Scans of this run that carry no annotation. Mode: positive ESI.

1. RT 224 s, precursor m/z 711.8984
- 89.058 806
- 133.086 594
- 177.112 769
- 251.073 319
- 266.061 429
- 283.182 579
- 327.195 353
- 385.196 331
- 386.143 408
- 482.256 300
- 521.018 300
- 544.602 316
- 678.703 316
- 700.933 506
- 703.410 533
- 703.911 346
- 708.854 353
- 709.451 999

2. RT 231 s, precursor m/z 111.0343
- 74.974 155
- 88.020 180
- 90.525 440
- 96.008 216
- 98.512 999
- 99.530 582
- 108.537 195

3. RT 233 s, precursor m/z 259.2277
- 167.068 100
- 198.183 999
- 199.206 71
- 242.208 119
- 256.939 94
- 257.126 57

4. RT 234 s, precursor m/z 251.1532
- 101.058 108
- 117.088 84
- 158.924 63
- 186.997 61
- 220.094 158
- 231.110 78
- 231.931 113
- 233.159 137
- 234.154 63
- 234.953 999
- 235.150 87
- 242.918 73

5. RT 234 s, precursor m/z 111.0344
- 88.023 999
- 97.027 244
- 99.011 222
- 111.034 371

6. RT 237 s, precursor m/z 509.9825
- 89.058 284
- 133.085 326
- 147.106 281
- 177.118 562
- 181.084 270
- 191.128 261
- 223.158 292
- 233.066 295
- 332.989 343
- 393.840 264
- 410.368 264
- 416.717 298
- 480.485 287
- 498.502 312
- 498.999 281
- 500.744 332
- 507.348 295
- 507.499 999

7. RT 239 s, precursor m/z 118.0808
- 100.021 117
- 110.545 150
- 118.084 999

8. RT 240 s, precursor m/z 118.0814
- 80.988 25
- 82.011 137
- 99.948 70
- 101.000 78
- 118.084 999

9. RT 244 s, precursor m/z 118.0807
- 99.005 999

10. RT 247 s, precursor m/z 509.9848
- 89.057 227
- 101.057 235
- 166.028 248
- 177.109 327
- 189.104 227
- 235.111 370
- 236.100 210
- 268.921 225
- 277.104 248
- 307.152 227
- 349.188 233
- 395.983 238
- 396.846 279
- 450.045 248
- 461.808 240
- 498.492 547
- 507.251 307
- 507.495 999

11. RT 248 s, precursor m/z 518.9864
- 95.009 275
- 101.059 300
- 214.038 399
- 226.915 291
- 227.140 323
- 229.181 275
- 229.955 323
- 239.134 303
- 262.116 272
- 263.090 277
- 352.153 277
- 353.931 351
- 386.769 351
- 494.756 374
- 498.491 860
- 501.268 300
- 507.497 999
- 517.304 388

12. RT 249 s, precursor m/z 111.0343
- 96.010 718
- 97.025 699
- 98.023 212
- 99.015 999
- 100.033 618
- 102.988 787

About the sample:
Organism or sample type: Homo sapiens
Mass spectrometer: maXis
Method: C18 reverse phase, ESI positive, maXis
Extract: ethanol-water 1:1
Material: facial skin swab
Clinical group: healthy
Study: Shiseido skin samples
Tags: skin, beauty products
